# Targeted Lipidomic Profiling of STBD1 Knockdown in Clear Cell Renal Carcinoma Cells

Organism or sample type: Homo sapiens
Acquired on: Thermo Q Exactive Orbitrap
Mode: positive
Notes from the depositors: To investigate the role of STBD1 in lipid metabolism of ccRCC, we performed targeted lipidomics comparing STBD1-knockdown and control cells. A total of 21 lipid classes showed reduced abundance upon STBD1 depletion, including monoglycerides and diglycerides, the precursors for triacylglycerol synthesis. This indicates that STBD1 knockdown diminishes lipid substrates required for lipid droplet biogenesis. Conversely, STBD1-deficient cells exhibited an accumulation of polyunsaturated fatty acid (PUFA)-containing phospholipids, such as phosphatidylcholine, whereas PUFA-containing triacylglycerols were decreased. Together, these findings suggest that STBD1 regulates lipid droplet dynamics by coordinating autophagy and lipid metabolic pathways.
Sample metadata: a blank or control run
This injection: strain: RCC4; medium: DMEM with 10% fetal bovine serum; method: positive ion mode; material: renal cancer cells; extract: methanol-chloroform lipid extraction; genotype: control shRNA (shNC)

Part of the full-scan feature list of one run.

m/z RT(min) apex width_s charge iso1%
757.5940 11.09 3.6e4 11 - -
719.5773 11.09 3.3e4 20 - -
776.7724 11.09 3.3e4 45 - -
821.6544 11.09 2.6e4 16 - -
576.4183 11.09 2.5e4 18 - -
272.9444 11.09 2.2e4 21 - -
214.2529 11.09 1.7e4 31 - -
346.3331 11.12 5.6e4 6 - -
488.8730 11.12 2.0e4 20 - -
257.1383 11.12 1.8e4 28 - -
211.1693 11.12 1.8e4 28 - -
346.8807 11.12 1.7e4 52 - -
603.4969 11.14 9.0e4 8 1 38
667.5279 11.14 6.6e4 10 1 54
714.6380 11.14 4.9e4 11 - -
799.6046 11.14 2.6e4 23 - -
535.9424 11.14 2.0e4 39 - -
568.5672 11.17 3.5e5 7 1 41
587.5495 11.17 2.9e5 8 1 45
666.6879 11.17 2.2e5 8 1 43
620.5597 11.17 1.4e5 7 1 36
661.6147 11.17 3.6e4 13 1 50
804.5920 11.17 3.3e4 17 - -
492.8849 11.17 1.7e4 23 - -
1156.7712 11.20 3.9e5 8 1 68
1134.7892 11.20 3.8e5 8 1 67
649.5175 11.20 1.5e5 7 1 40
1116.7793 11.20 7.0e4 7 - -
666.6421 11.20 6.5e4 8 1 54
666.5805 11.20 6.4e4 8 1 50
781.5938 11.20 4.5e4 23 - -
623.6200 11.20 3.7e4 8 - -
802.5752 11.20 2.5e4 20 - -
824.5555 11.20 1.9e4 13 - -
892.6026 11.20 1.9e4 13 - -
754.5756 11.23 1.6e5 8 1 50
828.6487 11.23 1.2e5 17 1 48
1470.9434 11.23 8.1e4 7 1 92
630.6190 11.23 8.0e4 8 - -
1492.9248 11.23 5.5e4 7 1 80
824.6148 11.23 5.1e4 17 1 44
629.5125 11.23 4.5e4 10 - -
850.6297 11.23 2.1e4 8 - -
675.5337 11.23 1.9e4 7 - -
802.6330 11.25 2.6e5 18 1 51
806.6488 11.25 2.0e5 7 1 53
1108.7732 11.25 1.4e5 8 1 65
1130.7553 11.25 1.1e5 7 1 61
794.6044 11.25 9.7e4 17 1 53
784.6671 11.25 7.2e4 7 - -
536.6136 11.25 6.0e4 7 - -
660.6774 11.25 4.3e4 10 1 50
668.6556 11.25 3.4e4 7 - -
651.6770 11.28 3.8e5 7 1 48
780.6331 11.28 3.0e5 7 1 46
758.6512 11.28 1.2e5 7 1 43
866.6644 11.28 5.4e4 21 1 51
806.6074 11.31 3.8e5 8 1 52
717.5653 11.31 1.1e5 10 - -
828.5905 11.31 9.6e4 8 1 53
850.5711 11.31 6.9e4 10 1 55
731.7149 11.31 6.4e4 10 1 46
1267.8638 11.31 6.1e4 7 1 66
712.6105 11.31 5.0e4 7 - -
687.6297 11.31 1.8e4 8 - -
691.5282 11.34 1.9e5 7 1 47
686.5729 11.34 6.5e4 7 - -
899.7395 11.34 4.4e4 7 - -
783.6091 11.36 2.1e4 21 - -
295.9566 11.36 2.0e4 29 - -
618.5803 11.39 2.8e5 7 1 44
818.6486 11.39 2.1e5 7 1 45
796.6659 11.39 7.1e4 7 - -
1156.7710 11.39 6.0e4 8 - -
778.6552 11.39 3.6e4 7 - -
790.5619 11.39 3.5e4 69 1 60
810.6819 11.39 3.0e4 16 - -
906.5795 11.39 2.2e4 10 - -
353.1116 11.39 1.9e4 23 - -
850.6701 11.42 1.4e5 20 1 54
1134.7887 11.42 6.6e4 8 1 70
828.6926 11.42 6.5e4 7 - -
838.5918 11.42 5.2e4 16 1 61
726.5410 11.42 5.1e4 7 - -
681.6876 11.42 2.7e4 44 1 63
704.5591 11.45 1.6e5 10 1 45
611.5616 11.45 8.8e4 6 - -
792.6319 11.45 6.6e4 6 - -
667.5277 11.45 5.4e4 6 1 39
854.5785 11.45 2.6e4 16 1 74
748.5258 11.45 2.5e4 6 - -
307.1901 11.45 2.2e4 37 - -
770.6041 11.47 3.4e5 20 1 48
785.2331 11.47 1.8e5 6 1 72
693.5412 11.47 1.3e5 8 1 51
756.5906 11.47 1.2e5 22 1 41
864.6073 11.47 6.7e4 16 1 56
824.6560 11.47 6.7e4 10 1 48
480.5143 11.47 5.9e4 6 - -
709.5158 11.47 5.8e4 10 - -
832.6642 11.47 5.2e4 15 1 75
654.5811 11.47 4.6e4 6 - -
701.4100 11.47 2.9e4 29 - -
395.9070 11.47 2.7e4 18 - -
497.4248 11.47 2.4e4 49 - -
918.6950 11.47 2.2e4 13 - -
932.5949 11.47 1.9e4 13 - -
774.5399 11.50 3.8e5 11 1 40
954.7246 11.50 1.7e5 6 1 72
808.6219 11.50 1.4e5 8 1 51
630.6186 11.50 1.3e5 6 1 49
842.5264 11.50 1.1e5 10 1 56
1062.7048 11.50 7.3e4 6 1 48
589.5558 11.50 7.0e4 8 - -
648.6293 11.50 6.9e4 10 - -
369.3516 11.50 6.3e4 8 - -
1052.6760 11.50 5.0e4 6 1 61
812.5924 11.50 4.6e4 6 - -
832.4972 11.50 4.4e4 11 1 58
801.6884 11.50 4.1e4 8 - -
480.3087 11.50 4.0e4 8 - -
900.4859 11.50 3.4e4 8 - -
836.5093 11.50 3.0e4 8 - -
549.4860 11.50 2.9e4 10 - -
859.5166 11.50 2.3e4 10 - -
800.5548 11.50 2.3e4 16 - -
904.4959 11.50 1.8e4 6 - -
910.5133 11.53 5.7e4 10 1 50
830.6030 11.53 3.7e4 13 - -
978.5012 11.53 2.4e4 6 - -
968.7015 11.55 3.3e5 6 1 56
946.7197 11.55 3.1e5 6 1 58
677.5698 11.55 1.3e5 10 1 35
644.5960 11.55 7.8e4 8 - -
928.7094 11.55 5.6e4 6 1 69
1036.6894 11.55 2.5e4 6 - -
258.2792 11.55 2.4e4 41 - -
385.3502 11.55 1.9e4 45 - -
607.4703 11.58 3.9e5 8 1 35
651.5323 11.58 2.6e5 7 1 37
659.4840 11.58 2.2e5 8 1 42
551.5037 11.58 1.2e5 8 1 46
649.4549 11.58 7.2e4 7 - -
719.5582 11.58 7.1e4 7 - -
625.5172 11.58 6.9e4 7 - -
650.6450 11.58 4.8e4 7 - -
665.6924 11.61 3.5e5 8 1 51
706.5748 11.61 2.1e5 10 1 49
800.6527 11.61 1.3e5 26 1 60
1136.8045 11.61 1.2e5 7 1 71
1158.7867 11.61 1.1e5 7 1 69
728.5571 11.61 5.8e4 10 1 62
563.6243 11.61 4.4e4 7 - -
629.5507 11.61 4.3e4 7 - -
676.4738 11.61 2.1e4 7 - -
903.6545 11.64 7.7e4 13 1 61
893.6255 11.64 4.0e4 13 - -
758.6053 11.64 3.8e4 24 - -
372.3474 11.64 1.9e4 34 - -
541.4507 11.64 1.8e4 31 - -
254.2477 11.64 1.7e4 32 - -
1187.0235 11.66 1.0e5 6 - -
1110.7882 11.66 5.5e4 6 - -
894.6236 11.66 4.8e4 13 1 72
778.5715 11.66 3.8e4 23 - -
269.1747 11.66 1.9e4 159 - -
562.4023 11.66 1.7e4 10 - -
859.8101 11.66 1.7e4 11 - -
612.5568 11.69 2.8e5 6 1 40
846.6226 11.69 2.7e5 11 1 50
693.5658 11.69 1.6e5 10 1 40
662.5723 11.69 1.6e5 6 - -
651.5543 11.69 1.5e5 6 - -
339.2894 11.69 1.4e5 8 1 23
1212.0362 11.69 1.3e5 6 1 74
972.7349 11.69 9.6e4 8 - -
872.6383 11.69 8.5e4 14 1 60
577.5199 11.69 8.5e4 6 - -
683.5016 11.69 7.6e4 6 - -
685.4998 11.69 7.2e4 10 1 46
591.5709 11.69 4.6e4 8 - -
314.2772 11.69 4.1e4 13 - -
675.4706 11.69 3.8e4 6 - -
661.6132 11.69 3.2e4 14 - -
663.6762 11.69 3.2e4 19 - -
576.4180 11.69 2.8e4 19 - -
575.5020 11.69 2.3e4 18 - -
399.3087 11.69 2.3e4 66 - -
585.4765 11.69 2.2e4 27 - -
912.5686 11.69 2.1e4 15 - -
477.3805 11.69 2.0e4 105 - -
681.4848 11.69 1.9e4 39 - -
453.3981 11.69 1.9e4 54 - -
279.0934 11.69 1.9e4 13 - -
342.3088 11.69 1.7e4 16 - -
790.6324 11.72 4.1e5 13 1 52
754.5722 11.72 2.3e5 11 1 45
809.6518 11.72 1.7e5 11 1 42
693.5424 11.72 1.5e5 6 1 53
776.5543 11.72 1.3e5 11 1 41
625.6415 11.72 1.2e5 6 1 39
868.6050 11.72 8.3e4 13 1 53
812.6164 11.72 6.2e4 16 1 64
688.5853 11.72 4.2e4 6 - -
844.5413 11.72 4.0e4 11 - -
877.6387 11.72 2.9e4 10 - -
912.5294 11.72 2.5e4 16 - -
280.2635 11.72 2.5e4 27 - -
907.6214 11.72 2.2e4 11 - -
201.1486 11.72 1.8e4 27 - -
272.2583 11.72 1.7e4 36 - -
838.6301 11.74 1.3e5 19 1 46
638.5727 11.74 9.6e4 10 1 40
890.5866 11.74 3.8e4 14 1 50
892.6803 11.74 3.0e4 49 - -
292.2271 11.74 1.9e4 77 - -
769.5919 11.74 1.8e4 14 - -
659.5015 11.77 2.1e5 10 1 39
711.5168 11.77 2.8e4 6 - -
337.8496 11.77 2.1e4 6 - -
820.6634 11.79 9.1e4 6 1 48
906.6189 11.79 4.0e4 13 - -
798.6811 11.79 4.0e4 6 - -
771.6382 11.79 2.8e4 8 - -
552.5720 11.79 2.7e4 8 - -
842.6642 11.82 4.1e5 19 1 48
550.6293 11.82 2.0e5 7 1 42
601.5182 11.82 2.2e4 10 - -
794.6433 11.82 1.9e4 29 - -
864.6462 11.85 6.1e4 21 1 61
974.7516 11.88 2.6e5 7 1 60
996.7336 11.88 2.3e5 7 1 62
637.6614 11.88 8.9e4 7 - -
650.6452 11.88 7.1e4 7 - -
704.6172 11.88 5.8e4 7 - -
634.6144 11.88 3.3e4 7 - -
633.6663 11.88 3.2e4 7 - -
642.5804 11.90 3.1e5 7 1 42
602.5879 11.90 1.1e5 7 1 51
651.5544 11.90 1.1e5 7 1 46
620.5988 11.90 9.4e4 17 1 49
698.2556 11.90 5.8e4 8 - -
699.2564 11.90 4.3e4 7 - -
731.7146 11.90 2.1e4 17 - -
848.6378 11.93 4.0e5 6 1 59
630.6188 11.93 2.6e5 6 1 50
576.5720 11.93 2.3e5 6 1 43
648.6295 11.93 1.7e5 6 1 40
594.5824 11.93 1.7e5 6 1 46
948.7356 11.93 1.5e5 6 1 57
900.6519 11.93 1.3e5 6 1 40
970.7173 11.93 1.1e5 6 1 53
890.6234 11.93 8.6e4 6 1 71
868.6801 11.93 7.2e4 18 1 63
894.6310 11.93 4.8e4 6 - -
748.5854 11.93 4.7e4 8 1 65
232.1156 11.93 1.8e4 29 - -
235.1692 11.93 1.7e4 54 - -
677.5699 11.96 1.5e5 8 - -
473.2650 11.96 5.3e4 13 - -
512.5045 11.96 2.8e4 50 - -
341.2684 11.96 2.0e4 98 - -
290.2115 11.96 2.0e4 29 - -
774.6014 11.99 3.4e5 13 1 51
800.6178 11.99 2.3e5 15 1 49
822.6266 11.99 1.8e5 7 - -
604.6031 11.99 1.6e5 7 - -
622.6139 11.99 1.1e5 7 - -
466.4987 11.99 8.6e4 7 - -
874.6356 11.99 6.3e4 7 - -
864.6080 11.99 5.5e4 8 1 69
762.6372 11.99 2.8e4 28 1 51
633.5824 11.99 2.5e4 8 - -
252.2321 11.99 2.2e4 76 - -
388.9078 11.99 2.1e4 38 - -
413.3247 11.99 1.8e4 46 - -
312.2533 11.99 1.7e4 63 - -
646.6141 12.01 3.5e5 8 1 45
628.6034 12.01 3.1e5 8 1 50
669.6658 12.01 1.6e5 8 1 52
796.5831 12.01 1.0e5 11 1 45
684.5700 12.01 7.1e4 6 1 46
690.6513 12.01 3.6e4 5 - -
844.5796 12.01 3.5e4 15 1 75
745.5943 12.01 2.4e4 25 - -
886.5526 12.01 2.3e4 8 - -
233.1536 12.01 1.7e4 90 - -
818.5639 12.04 5.0e4 13 1 49
824.6213 12.04 4.3e4 10 1 51
610.6141 12.04 3.7e4 5 - -
858.6804 12.04 3.4e4 7 - -
642.5809 12.07 2.7e5 8 - -
837.6828 12.07 1.8e5 11 1 54
602.5884 12.07 1.1e5 8 - -
687.6570 12.07 5.4e4 7 - -
905.6705 12.07 3.7e4 11 1 42
822.5980 12.07 3.7e4 12 - -
788.6542 12.07 2.2e4 15 - -
982.7177 12.09 5.0e4 7 - -
960.7369 12.09 4.5e4 7 1 69
789.6863 12.12 1.7e5 12 1 48
779.5119 12.12 1.6e5 8 1 58
675.5335 12.12 3.4e4 5 - -
537.6092 12.12 2.9e4 7 - -
826.6323 12.12 2.6e4 15 1 60
669.5443 12.18 1.4e5 8 1 46
605.5129 12.18 6.1e4 9 - -
685.5181 12.18 3.9e4 8 - -
664.5886 12.18 3.6e4 8 - -
827.7029 12.21 2.3e4 13 1 58
631.5286 12.24 7.4e4 12 1 45
649.6981 12.24 3.5e4 13 1 51
647.5026 12.24 2.4e4 9 - -
657.5441 12.26 3.5e4 8 - -
668.6560 12.29 1.7e5 8 1 42
644.5961 12.29 1.2e5 7 1 37
622.6143 12.29 8.9e4 8 1 44
801.6868 12.29 8.6e4 12 1 47
690.6376 12.29 5.1e4 7 - -
650.6454 12.32 3.0e5 7 1 52
618.5802 12.32 1.6e5 7 - -
596.5983 12.32 1.4e5 7 1 48
850.6541 12.32 1.3e5 7 - -
677.5481 12.32 1.1e5 8 1 43
632.6347 12.32 9.6e4 7 1 47
1118.7942 12.32 8.8e4 7 1 57
902.6678 12.32 4.8e4 7 - -
974.7511 12.32 2.9e4 5 - -
693.5221 12.32 2.7e4 8 - -
852.6542 12.32 2.5e4 12 - -
830.6646 12.32 2.2e4 28 - -
593.5985 12.35 1.7e5 6 1 41
615.5807 12.35 9.9e4 8 - -
694.7192 12.35 8.7e4 8 - -
508.5458 12.35 8.6e4 6 - -
422.3034 12.35 2.5e4 100 - -
856.6798 12.35 2.4e4 18 1 73
624.6293 12.37 1.7e5 6 1 45
688.6212 12.37 7.9e4 8 - -
824.6386 12.37 6.5e4 6 - -
866.6224 12.37 3.0e4 6 - -
291.1948 12.37 2.1e4 114 - -
325.2373 12.37 1.8e4 55 - -
873.2679 12.40 2.5e5 8 1 81
648.6292 12.40 1.0e5 8 1 48
670.6112 12.40 6.9e4 12 - -
250.1777 12.40 6.4e4 298 - -
800.6533 12.40 4.9e4 20 1 47
701.4104 12.40 3.5e4 55 1 34
776.8083 12.40 3.2e4 57 - -
876.6499 12.40 2.9e4 6 - -
264.1958 12.40 2.6e4 18 - -
353.1120 12.40 2.5e4 55 - -
211.1329 12.40 2.1e4 51 - -
672.5265 12.40 1.9e4 33 - -
737.5473 12.40 1.8e4 18 - -
383.2794 12.40 1.8e4 25 - -
656.5958 12.43 2.8e5 6 1 38
616.6032 12.43 1.3e5 5 - -
634.6141 12.43 1.2e5 6 1 36
718.6317 12.43 3.7e4 6 - -
635.6810 12.43 3.7e4 6 - -
850.6317 12.43 2.5e4 5 - -
537.1673 12.43 1.8e4 30 - -
381.2980 12.43 1.8e4 15 - -
327.2896 12.43 1.8e4 38 - -
296.2303 12.43 1.7e4 56 - -
272.2584 12.43 1.7e4 53 - -
846.6779 12.46 1.6e5 10 1 55
779.5112 12.46 1.0e5 7 1 59
824.6986 12.46 5.6e4 7 1 57
453.1680 12.46 4.2e4 15 - -
901.6713 12.46 1.8e4 17 - -
630.5802 12.48 6.6e4 8 - -
695.5615 12.48 3.6e4 13 - -
651.5336 12.48 2.4e4 7 - -
780.6721 12.51 9.2e4 8 1 60
669.5442 12.51 5.1e4 7 - -
679.5864 12.54 2.7e5 8 1 42
758.6068 12.54 1.8e5 13 1 52
798.6830 12.54 1.7e5 8 1 53
852.6910 12.54 1.1e5 7 1 61
830.7095 12.54 6.5e4 7 1 67
1022.7497 12.54 4.0e4 7 - -
618.6176 12.54 2.3e4 7 - -
721.5083 12.54 1.9e4 10 - -
780.5892 12.57 5.6e4 13 1 44
802.5712 12.57 4.1e4 12 1 53
956.7410 12.59 1.8e5 8 1 64
802.6683 12.59 1.3e5 21 1 57
1064.7212 12.59 1.0e5 8 1 60
776.6532 12.59 7.6e4 23 - -
1054.6929 12.59 7.0e4 7 - -
721.5714 12.59 3.9e4 10 - -
632.6350 12.62 1.5e5 8 1 46
508.5461 12.62 9.7e4 7 1 39
656.5963 12.62 8.9e4 7 - -
650.6455 12.62 7.4e4 7 - -
603.5330 12.65 2.2e5 13 1 39
437.1939 12.65 1.3e5 67 - -
